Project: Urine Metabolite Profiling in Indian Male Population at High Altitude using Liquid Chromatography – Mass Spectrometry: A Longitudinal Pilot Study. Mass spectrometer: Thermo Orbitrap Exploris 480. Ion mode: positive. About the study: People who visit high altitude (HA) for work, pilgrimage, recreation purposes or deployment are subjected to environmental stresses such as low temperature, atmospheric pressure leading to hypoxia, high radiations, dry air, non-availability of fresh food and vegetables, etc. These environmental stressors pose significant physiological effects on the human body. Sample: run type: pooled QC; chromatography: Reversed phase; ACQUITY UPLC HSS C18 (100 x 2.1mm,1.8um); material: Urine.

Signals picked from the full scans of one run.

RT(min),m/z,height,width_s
4.60,414.1989,1.1e7,5
4.60,416.1305,8.0e6,5
4.60,302.1372,7.6e6,4
4.60,339.0957,5.5e6,5
4.60,234.1338,4.4e6,6
4.60,266.1024,4.4e6,5
4.60,623.2540,4.2e6,4
4.60,256.1183,4.1e6,6
4.60,238.1077,4.0e6,6
4.60,249.1084,3.6e6,5
4.60,198.0585,3.0e6,5
4.60,391.1173,2.5e6,5
4.62,581.2457,2.0e7,5
4.62,393.2236,1.8e7,7
4.62,172.0970,8.0e6,6
4.62,251.1393,5.2e6,6
4.62,168.0656,4.7e6,5
4.62,434.1232,4.5e6,5
4.62,135.0442,3.8e6,5
4.62,153.0547,3.8e6,6
4.62,242.6659,3.6e6,4
4.62,276.0538,3.3e6,8
4.62,362.1385,2.7e6,7
4.62,267.1455,2.6e6,4
4.64,152.0343,5.4e6,5
4.64,216.1232,4.8e6,6
4.64,243.1341,3.0e6,5
4.64,295.1656,2.6e6,4
4.64,385.2338,2.5e6,4
4.64,632.3139,2.5e6,4
4.64,592.2534,2.5e6,4
4.65,269.1499,1.5e7,6
4.65,292.1216,1.5e7,6
4.65,376.1243,1.4e7,5
4.65,332.1819,1.2e7,5
4.65,447.2166,1.1e7,14
4.65,231.1341,1.1e7,5
4.65,419.1302,8.3e6,5
4.65,207.0483,8.0e6,6
4.65,224.0920,7.3e6,5
4.65,173.0810,5.4e6,5
4.65,137.0598,5.1e6,9
4.65,155.0704,4.8e6,8
4.65,550.2437,4.2e6,4
4.65,567.2663,4.0e6,4
4.65,178.0500,3.3e6,5
4.65,470.2139,2.7e6,4
4.65,402.1399,2.5e6,5
4.65,400.2197,2.4e6,5
4.65,385.1132,2.4e6,5
4.67,309.1424,1.1e7,5
4.67,233.0844,9.5e6,5
4.67,237.1236,6.1e6,5
4.67,411.2131,5.1e6,7
4.67,536.2643,4.4e6,3
4.67,213.1235,3.4e6,5
4.67,162.0551,3.4e6,6
4.67,272.1067,2.7e6,8
4.67,404.1557,2.5e6,5
4.67,209.0810,2.4e6,7
4.69,261.1447,2.1e7,5
4.69,270.0433,1.0e7,6
4.69,192.1055,7.3e6,4
4.69,293.1135,7.2e6,4
4.69,531.1351,7.0e6,7
4.69,270.1339,6.9e6,5
4.69,232.1546,6.1e6,4
4.69,346.2228,4.9e6,9
4.69,214.1440,4.5e6,4
4.69,368.1457,3.5e6,5
4.69,146.0602,3.3e6,6
4.69,128.1071,2.9e6,5
4.69,288.0539,2.8e6,4
4.69,202.0534,2.5e6,4
4.69,230.0483,2.5e6,5
4.69,447.1616,2.4e6,4
4.70,412.1972,1.7e7,4
4.70,218.1389,1.4e7,5
4.70,174.0551,8.4e6,5
4.70,376.1719,6.7e6,6
4.70,361.1035,6.1e6,4
4.70,186.1490,3.6e6,5
4.70,299.1604,2.5e6,6
4.70,270.2067,2.4e6,4
4.72,204.1596,1.3e7,5
4.72,298.1652,1.1e7,5
4.72,191.1069,7.9e6,5
4.72,215.0916,6.5e6,6
4.72,297.1448,4.9e6,5
4.72,218.1025,4.9e6,5
4.72,245.1498,4.9e6,6
4.72,183.1017,4.5e6,10
4.72,366.2028,3.8e6,4
4.73,154.0864,1.1e7,5
4.73,172.0970,9.7e6,5
4.73,209.1286,8.1e6,4
4.73,240.1233,6.6e6,5
4.73,165.0911,6.5e6,7
4.73,234.1338,5.8e6,5
4.73,354.1399,5.0e6,5
